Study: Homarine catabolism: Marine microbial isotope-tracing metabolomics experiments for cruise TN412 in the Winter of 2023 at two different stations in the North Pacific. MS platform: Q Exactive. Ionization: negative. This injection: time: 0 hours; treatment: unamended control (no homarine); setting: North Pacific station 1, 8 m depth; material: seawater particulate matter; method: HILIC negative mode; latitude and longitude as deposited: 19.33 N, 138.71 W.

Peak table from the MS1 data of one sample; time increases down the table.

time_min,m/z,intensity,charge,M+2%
3.18,212.132,5.8e4,-,-
3.18,212.877,4.8e4,-,-
3.20,473.283,5.9e4,-,-
3.21,124.990,1.4e5,-,-
3.21,151.039,5.3e4,-,-
3.21,143.070,3.5e4,-,-
3.24,124.001,5.1e4,-,-
3.24,82.040,4.0e4,-,-
3.26,96.959,1.4e5,-,-
3.26,718.762,5.3e4,-,-
3.26,117.018,4.4e4,-,-
3.26,311.169,4.3e4,-,-
3.27,546.825,6.4e4,-,-
3.27,148.025,4.8e4,-,-
3.29,377.983,4.2e4,-,-
3.30,94.992,3.4e4,-,-
3.32,171.102,3.1e4,-,-
3.33,212.016,4.8e4,-,-
3.35,71.013,5.6e4,-,-
3.38,127.003,7.1e4,-,-
3.39,199.170,6.6e4,-,-
3.41,95.975,4.2e4,-,-
3.41,72.008,3.0e4,-,-
3.42,87.008,4.5e4,-,-
3.46,96.987,4.2e4,-,-
3.46,311.169,3.6e4,-,-
3.49,99.044,4.0e4,-,-
3.50,61.017,1.0e5,-,-
3.50,250.036,3.6e4,-,-
3.50,117.055,3.2e4,-,-
3.52,417.976,4.0e4,-,-
3.56,221.154,4.7e4,-,-
3.58,61.004,8.0e4,-,-
3.58,78.918,3.7e4,-,-
3.58,122.071,2.8e4,-,-
3.61,96.987,3.4e4,-,-
3.61,226.987,3.2e4,-,-
3.62,148.025,2.9e4,-,-
3.64,61.017,1.2e5,-,-
3.65,171.138,4.7e4,-,-
3.67,150.066,4.4e4,-,-
3.68,239.140,8.2e4,-,-
3.68,82.960,3.2e4,-,-
3.70,265.129,5.1e4,-,-
3.72,71.013,4.5e4,-,-
3.72,95.975,3.4e4,-,-
3.73,61.115,1.8e5,-,-
3.73,80.916,4.0e4,-,-
3.73,157.050,3.1e4,-,-
3.75,82.040,8.5e4,-,-
3.75,61.005,6.6e4,-,-
3.75,178.027,6.3e4,-,-
3.75,145.051,5.9e4,-,-
3.75,136.051,4.9e4,-,-
3.75,134.035,4.6e4,-,-
3.75,121.051,3.9e4,-,-
3.76,249.098,3.2e4,-,-
3.78,211.277,4.2e4,-,-
3.79,132.056,1.2e5,-,-
3.79,120.056,6.6e4,-,-
3.79,325.184,2.6e4,-,-
3.81,61.009,4.8e4,-,-
3.82,227.202,4.2e4,-,-
3.84,123.055,5.0e4,-,-
3.84,228.070,3.8e4,-,-
3.85,109.040,1.3e5,-,-
3.85,107.035,1.3e5,-,-
3.85,357.062,7.3e4,-,-
3.85,92.024,5.9e4,-,-
3.88,61.036,8.5e4,-,-
3.90,78.918,3.8e4,-,-
3.90,226.981,3.2e4,-,-
3.90,115.003,2.5e4,-,-
3.93,61.003,7.8e4,-,-
3.93,133.991,5.7e4,-,-
3.93,146.024,4.4e4,-,-
3.93,87.008,4.0e4,-,-
3.96,82.029,7.0e4,-,-
3.96,92.024,5.5e4,-,-
3.96,123.996,2.4e4,-,-
3.98,61.027,7.9e4,-,-
3.99,61.115,1.8e5,-,-
3.99,212.877,3.2e4,-,-
4.01,129.055,7.3e4,-,-
4.04,238.128,4.0e4,-,-
4.07,61.017,1.4e5,-,-
4.10,107.035,1.8e5,-,-
4.10,111.019,6.4e4,-,-
4.10,136.990,5.2e4,-,-
4.11,80.916,4.6e4,-,-
4.11,94.992,2.6e4,-,-
4.13,250.037,3.5e4,-,-
4.17,91.029,1.0e5,-,-
4.17,82.029,6.3e4,-,-
4.17,283.629,4.4e4,-,-
4.21,61.115,2.0e5,-,-
4.22,227.202,3.7e4,-,-
4.22,96.008,3.2e4,-,-
4.24,141.000,1.6e5,-,-
4.24,112.998,7.2e4,-,-
